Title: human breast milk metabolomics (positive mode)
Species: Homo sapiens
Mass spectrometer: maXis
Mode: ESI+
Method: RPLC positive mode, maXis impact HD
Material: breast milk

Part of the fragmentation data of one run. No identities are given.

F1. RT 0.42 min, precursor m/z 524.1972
**++++ (above 50% of base peak)** 136.0758 165.0551 182.0827 184.0739
**+++ (20-50%)** 123.0455
**++ (5-20%)** 147.0453 149.0170 163.0584 166.0587 180.0514 183.0494 183.0871 191.0422 365.1004

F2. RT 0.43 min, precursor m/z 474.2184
**++++ (above 50% of base peak)** 132.1022
**+++ (20-50%)** 86.0962
**++ (5-20%)** 87.0993 91.0395 115.0363 127.0387 133.1030 145.0525 163.0627 181.0676 257.1173
**+ (below 5%)** 97.0281 209.0575 261.0214

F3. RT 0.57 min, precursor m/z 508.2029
**++++ (above 50% of base peak)** 120.0817 166.0866
**++ (5-20%)** 103.0516 121.0840 145.0490 149.0593 167.0905 365.1047
**+ (below 5%)** 93.0705 122.0897 131.0486 167.0606 168.0899 261.0294

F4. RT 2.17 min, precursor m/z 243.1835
**++++ (above 50% of base peak)** 102.0911
**+++ (20-50%)** 123.1170
**++ (5-20%)** 81.0705 84.0783 128.1072
**+ (below 5%)** 93.0704 96.0924 101.9123 103.0924 124.1207 142.9850 182.9566 184.1702 209.0519

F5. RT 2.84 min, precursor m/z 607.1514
**++++ (above 50% of base peak)** 301.0721
**++ (5-20%)** 302.0747 304.0772 329.0666 329.1628
**+ (below 5%)** 117.0386 146.0683 297.0387 301.1413 301.2124 331.0661 337.3638 381.0536 422.1260

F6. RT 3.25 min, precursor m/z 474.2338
**++++ (above 50% of base peak)** 260.1130
**+++ (20-50%)** 123.1177 156.0769 203.0571
**++ (5-20%)** 102.0914 106.0635 115.0386 159.0634 204.0571 216.1236 261.1145 286.1263 383.1016 474.2273

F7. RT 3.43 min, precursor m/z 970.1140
**++++ (above 50% of base peak)** 183.1492
**+++ (20-50%)** 133.0601 161.0703 204.0808 211.1429 512.2831 654.7798 660.8433 825.2076
**++ (5-20%)** 129.1177 482.2337 568.2598 626.2930 705.3021

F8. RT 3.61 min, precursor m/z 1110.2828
**++++ (above 50% of base peak)** 286.1768
**+++ (20-50%)** 183.1500 211.1454
**++ (5-20%)** 55.9480 117.0772 138.0585 189.1248 265.1731 287.1790 385.2421 614.3947 852.6940 981.9598 982.4457

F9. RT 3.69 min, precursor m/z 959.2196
**++++ (above 50% of base peak)** 286.1767
**+++ (20-50%)** 183.1481 211.1450 287.1783
**++ (5-20%)** 102.0589 143.1190 189.1229 212.1438 272.1731 385.2555 751.8259 858.3961 858.9186
**+ (below 5%)** 288.1878

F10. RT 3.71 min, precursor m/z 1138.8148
**++++ (above 50% of base peak)** 286.1771
**+++ (20-50%)** 183.1517 211.1446
**++ (5-20%)** 86.0950 189.1268 212.1479 233.1663 287.1802 385.2474 789.4246 1033.6454 1065.7821 1090.6964 1138.8168

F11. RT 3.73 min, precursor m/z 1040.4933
**++++ (above 50% of base peak)** 286.1764
**+++ (20-50%)** 211.1452
**++ (5-20%)** 161.0934 195.1006 225.1227 252.1528 286.2137 287.1780 314.0806 426.2650 639.3131 878.1078 879.9230 1014.5426

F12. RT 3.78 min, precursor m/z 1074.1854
**++++ (above 50% of base peak)** 286.1753
**++ (5-20%)** 86.0974 183.1501 189.1232 204.0881 211.1467 287.1783 385.2431
**+ (below 5%)** 184.1532 212.1480 244.0947 551.7568 775.3211 940.4444

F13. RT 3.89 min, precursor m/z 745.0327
**++++ (above 50% of base peak)** 286.1758
**+++ (20-50%)** 86.0984 183.1486 211.1448
**++ (5-20%)** 147.9821 203.0628 242.0777 287.1782 356.6840 413.1214 474.1836 545.1814 545.9098 660.2700

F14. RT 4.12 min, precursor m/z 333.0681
**++++ (above 50% of base peak)** 333.0666
**++ (5-20%)** 93.0715 100.0776 124.1110 129.9836 156.0766 221.0457 230.0454 239.9984 268.9573 277.0434 279.2214 303.1126 331.2157

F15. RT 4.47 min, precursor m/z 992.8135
**++++ (above 50% of base peak)** 169.1352 197.1279 298.1738
**+++ (20-50%)** 136.0745 171.1110 183.1494 211.1427 212.1040 396.2166 426.2345 470.7775 509.3099 572.3308 615.3533

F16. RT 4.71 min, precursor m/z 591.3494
**++++ (above 50% of base peak)** 278.1908
**+++ (20-50%)** 279.1939
**++ (5-20%)** 105.0699 117.0695 191.0855 233.1329
**+ (below 5%)** 91.0547 234.1358 280.1943

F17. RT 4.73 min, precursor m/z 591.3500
**++++ (above 50% of base peak)** 278.1907
**+++ (20-50%)** 233.1338 279.1936
**++ (5-20%)** 117.0703 191.0819 234.1388
**+ (below 5%)** 91.0553 105.0702 193.1029 205.1007 218.1080 233.1059 280.1998 444.3466

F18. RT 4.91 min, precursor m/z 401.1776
**++++ (above 50% of base peak)** 401.1770
**+++ (20-50%)** 285.0993
**++ (5-20%)** 110.9772 189.1574 226.0899 237.9491 241.9984 258.0420 260.9945 264.9756 281.1350 327.1364 364.2924 398.3376

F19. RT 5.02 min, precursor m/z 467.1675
**++++ (above 50% of base peak)** 467.1674
**++ (5-20%)** 99.0826 101.0492 165.0558 193.0402 196.9540 214.9125 230.9307 292.9279 298.1495 324.9385 331.1598 350.0885 360.0857

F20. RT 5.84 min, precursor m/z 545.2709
**++++ (above 50% of base peak)** 285.2426
**+++ (20-50%)** 286.2473
**++ (5-20%)** 111.1155 123.1165 155.0120 211.2083 214.0072 255.0778 285.2780 300.1264 360.0745 427.9533 444.9835 490.8101

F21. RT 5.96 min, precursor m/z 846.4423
**++++ (above 50% of base peak)** 119.0856 415.2100 437.1955
**+++ (20-50%)** 135.0809 281.1405
**++ (5-20%)** 85.0315 120.0887 129.0556 147.0660 201.1186 295.1153 296.1267 416.2140 437.2524

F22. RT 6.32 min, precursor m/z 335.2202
**++++ (above 50% of base peak)** 335.2206
**++ (5-20%)** 93.0719 95.0874 105.0702 107.0589 109.0986 123.1169 138.0330 147.1154 155.1464 156.1478 241.0699 245.2251 287.9248

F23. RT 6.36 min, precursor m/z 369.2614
**++++ (above 50% of base peak)** 367.2460
**+++ (20-50%)** 369.2594
**++ (5-20%)** 86.9793 108.0856 121.0990 149.0456 150.0374 154.9986 167.0457 179.1054 184.0662 229.1099 237.9983 288.1912

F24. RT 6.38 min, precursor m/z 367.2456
**++++ (above 50% of base peak)** 367.2472
**++ (5-20%)** 98.9857 113.0263 123.0426 145.1042 162.9481 168.0368 175.0351 184.0715 211.0081 305.0956 327.1821 338.0029 365.1069

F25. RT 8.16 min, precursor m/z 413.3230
**++++ (above 50% of base peak)** 413.3236
**++ (5-20%)** 101.0593 107.0836 124.1056 140.0676 173.1358 180.1205 180.9191 217.1479 277.2093 330.8456 379.3948 385.0063 406.8977

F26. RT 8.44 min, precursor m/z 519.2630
**++++ (above 50% of base peak)** 519.2595
**++ (5-20%)** 88.0486 175.1374 194.0776 208.9524 251.0482 260.8055 308.1172 345.1230 363.1596 364.1755 419.2235 499.3115 517.3228

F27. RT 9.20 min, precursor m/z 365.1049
**++++ (above 50% of base peak)** 365.1072
**+++ (20-50%)** 149.0274
**++ (5-20%)** 117.0711 133.0989 151.1500 155.0658 158.9613 159.0014 162.0185 172.9556 284.0258 320.1768 345.2487 347.0940

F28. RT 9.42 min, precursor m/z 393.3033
**++++ (above 50% of base peak)** 149.0262
**++ (5-20%)** 90.9778 150.0286 167.0409 184.8929 264.2823 393.3028
**+ (below 5%)** 111.0435 134.0951 185.0005 210.0876 215.0609 366.2460 391.2161

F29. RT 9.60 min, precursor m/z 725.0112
**++++ (above 50% of base peak)** 87.0469 203.1343 258.1667
**+++ (20-50%)** 117.0938 145.0945 175.1387 184.8961 204.1364 475.3188 631.4160 704.5286 704.9764 705.5051 723.5081

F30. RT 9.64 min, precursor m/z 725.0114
**++++ (above 50% of base peak)** 87.0474 261.1753 418.2543 704.9873
**+++ (20-50%)** 99.0833 117.0985 203.1334 204.1378 229.1463 233.1792 284.8194 352.8117 475.2969 573.3815
